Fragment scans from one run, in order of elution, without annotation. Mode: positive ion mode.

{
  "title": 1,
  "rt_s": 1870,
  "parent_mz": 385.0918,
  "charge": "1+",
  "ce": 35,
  "productMz": [259.057, 265.031, 276.968, 294.967, 301.302, 306.992, 325.054, 337.023, 349.018, 367.046],
  "rel": [8.2, 4.3, 22.2, 65.7, 4.6, 5.6, 48.4, 6.5, 38.3, 100.0]
}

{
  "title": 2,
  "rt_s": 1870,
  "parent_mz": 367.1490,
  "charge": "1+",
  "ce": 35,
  "productMz": [205.249, 206.138, 229.111, 230.121, 272.032, 332.192, 350.147, 351.331, 358.952],
  "rel": [2.9, 4.4, 4.1, 6.1, 1.7, 13.6, 100.0, 2.5, 1.3]
}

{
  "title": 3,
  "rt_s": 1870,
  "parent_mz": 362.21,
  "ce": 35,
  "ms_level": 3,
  "productMz": [236.064, 262.222, 268.089, 274.191, 292.353, 302.102, 316.219, 320.258, 334.279, 344.168],
  "rel": [100.0, 9.2, 7.1, 6.5, 5.3, 12.5, 8.1, 22.4, 8.2, 18.3]
}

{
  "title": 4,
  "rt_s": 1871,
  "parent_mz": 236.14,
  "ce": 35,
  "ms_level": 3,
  "productMz": [93.018, 119.881, 132.107, 147.949, 176.096, 189.066, 218.078],
  "rel": [1.7, 11.5, 1.2, 7.4, 100.0, 1.7, 2.7]
}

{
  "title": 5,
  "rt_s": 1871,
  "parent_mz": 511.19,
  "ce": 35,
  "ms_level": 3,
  "productMz": [201.960, 229.072, 258.193, 271.051, 331.253, 349.152, 438.270, 475.227, 493.296, 494.232],
  "rel": [4.3, 20.7, 4.2, 12.9, 32.6, 100.0, 4.4, 6.3, 21.7, 5.7]
}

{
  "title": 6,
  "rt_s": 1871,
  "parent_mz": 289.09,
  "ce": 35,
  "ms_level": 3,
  "productMz": [136.901, 183.290, 187.055, 201.140, 214.090, 215.139, 243.032, 261.142, 270.040, 271.154],
  "rel": [10.6, 9.7, 19.4, 5.8, 23.4, 100.0, 6.8, 59.8, 31.7, 93.0]
}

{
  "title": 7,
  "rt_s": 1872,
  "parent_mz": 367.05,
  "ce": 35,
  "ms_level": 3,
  "productMz": [258.963, 277.013, 301.196, 307.055, 319.154, 330.992, 336.897, 343.395, 348.428, 349.125],
  "rel": [5.7, 13.6, 21.4, 9.1, 14.0, 26.8, 12.4, 9.2, 13.1, 100.0]
}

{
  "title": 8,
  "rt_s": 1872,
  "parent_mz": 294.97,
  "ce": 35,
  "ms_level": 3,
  "productMz": [234.547, 247.104, 264.944, 277.054],
  "rel": [2.2, 3.7, 25.1, 100.0]
}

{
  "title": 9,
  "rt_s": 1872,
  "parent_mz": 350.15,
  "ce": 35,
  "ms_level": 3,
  "productMz": [229.082, 230.078, 248.291, 260.205, 272.068, 277.169, 297.264, 314.113, 332.171, 333.163],
  "rel": [14.4, 45.3, 3.7, 3.0, 18.3, 8.9, 3.7, 6.2, 100.0, 53.6]
}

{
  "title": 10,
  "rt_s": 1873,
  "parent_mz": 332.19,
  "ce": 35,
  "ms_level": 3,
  "productMz": [229.211, 254.184, 259.031, 271.431, 272.076, 284.301, 286.131, 300.991, 315.480, 327.761],
  "rel": [29.2, 5.5, 13.1, 13.1, 100.0, 7.0, 5.0, 5.5, 21.8, 14.2]
}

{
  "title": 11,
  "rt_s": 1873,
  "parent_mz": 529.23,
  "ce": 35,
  "productMz": [229.083, 246.908, 331.253, 346.212, 349.128, 367.255, 391.239, 493.222, 511.166, 520.398],
  "rel": [3.6, 1.5, 9.4, 1.2, 6.7, 18.7, 2.6, 6.0, 100.0, 1.6]
}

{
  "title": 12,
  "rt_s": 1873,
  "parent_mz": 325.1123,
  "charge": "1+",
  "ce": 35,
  "productMz": [126.988, 163.007, 210.776, 253.920, 259.071, 260.055, 269.250, 272.197, 289.816, 308.158],
  "rel": [9.7, 10.3, 11.9, 14.7, 12.5, 14.9, 23.0, 14.9, 100.0, 23.2]
}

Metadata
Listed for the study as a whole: food metagenome, blank sample
MS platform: LTQ-FT (Thermo Fisher Scientific)
Sample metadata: organism: food metagenome; food: Honey
Title: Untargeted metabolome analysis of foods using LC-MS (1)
